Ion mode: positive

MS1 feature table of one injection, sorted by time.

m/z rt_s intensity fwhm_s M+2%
182.189 915 1.5e1 6 -
102.508 915 1.5e1 7 -
539.520 915 1.1e1 4 -
645.629 915 1.1e1 3 -
552.555 915 3.2e1 5 -
100.959 915 2.4e1 10 -
183.966 915 1.9e1 11 -
165.993 916 3.9e1 15 -
494.813 916 2.6e1 9 -
522.510 916 2.4e1 5 -
526.531 916 2.2e1 2 -
610.633 916 1.8e1 8 -
182.196 916 1.3e1 4 -
102.073 916 9.1e0 3 -
128.955 916 6.1e0 5 -
608.622 916 1.8e1 5 -
101.966 916 1.4e1 7 -
540.546 917 3.0e1 7 -
566.550 917 2.6e1 5 -
618.588 917 2.3e1 5 -
594.610 917 2.2e1 4 -
240.889 917 1.0e1 5 -
590.562 917 2.3e1 3 -
167.990 917 1.4e1 7 -
659.616 917 9.1e0 5 -
592.588 918 2.4e1 5 -
113.519 918 2.2e1 15 -
507.271 918 2.1e1 6 -
658.635 918 1.9e1 3 -
178.996 918 1.8e1 11 -
678.687 918 1.4e1 5 -
101.973 918 1.1e1 4 -
136.024 918 1.0e1 4 -
137.963 918 2.3e1 5 -
506.468 918 1.8e1 5 -
586.523 919 1.6e1 6 -
605.577 919 1.4e1 5 -
112.967 919 1.3e1 9 -
530.468 919 1.3e1 3 -
561.114 919 6.1e0 4 -
538.530 919 2.6e1 11 -
539.539 919 2.1e1 3 -
484.475 919 1.4e1 3 -
637.639 919 1.2e1 7 -
620.603 920 2.5e1 7 -
592.575 920 3.0e1 6 -
246.885 920 1.5e1 8 -
138.980 921 3.6e1 19 -
634.623 921 2.4e1 5 -
313.908 921 2.4e1 9 -
112.088 921 1.1e1 4 -
541.198 921 1.0e1 4 -
519.470 921 7.1e0 4 -
674.655 921 1.5e1 5 -
589.545 921 1.4e1 3 -
125.974 921 8.9e0 2 -
286.908 922 2.8e1 7 -
608.610 922 2.7e1 8 -
526.540 922 2.3e1 9 -
619.597 922 1.6e1 6 -
273.167 922 1.6e1 6 -
522.504 922 3.3e1 5 -
338.341 922 2.7e1 11 -
672.633 922 1.5e1 5 -
639.177 922 1.4e1 7 -
188.980 922 1.0e1 5 -
632.617 923 2.7e1 6 -
100.964 923 2.1e1 8 -
103.959 923 1.8e1 8 -
506.476 923 1.4e1 5 -
207.018 923 1.1e1 3 -
524.514 923 3.4e1 4 -
563.532 924 1.4e1 3 -
247.880 924 7.1e0 7 -
692.634 924 2.7e1 4 -
534.493 924 2.7e1 6 -
185.992 924 1.2e1 4 -
246.875 924 8.1e0 4 -
497.460 925 8.8e0 4 -
636.645 925 2.7e1 10 -
560.515 925 2.4e1 9 -
617.581 925 1.4e1 7 -
594.596 926 3.3e1 4 -
576.542 926 3.1e1 5 -
549.524 926 1.7e1 10 -
644.620 926 1.4e1 5 -
596.615 927 3.8e1 10 -
165.992 927 3.4e1 15 -
508.482 927 3.0e1 6 -
540.551 927 2.7e1 6 -
113.965 927 2.7e1 6 -
646.622 927 2.4e1 4 -
534.507 927 2.3e1 4 -
680.710 927 1.1e1 4 -
147.947 927 9.8e0 4 -
622.637 928 2.8e1 2 -
244.888 928 1.4e1 4 -
566.567 928 3.6e1 5 -
563.541 928 2.6e1 5 -
113.520 928 1.8e1 5 -
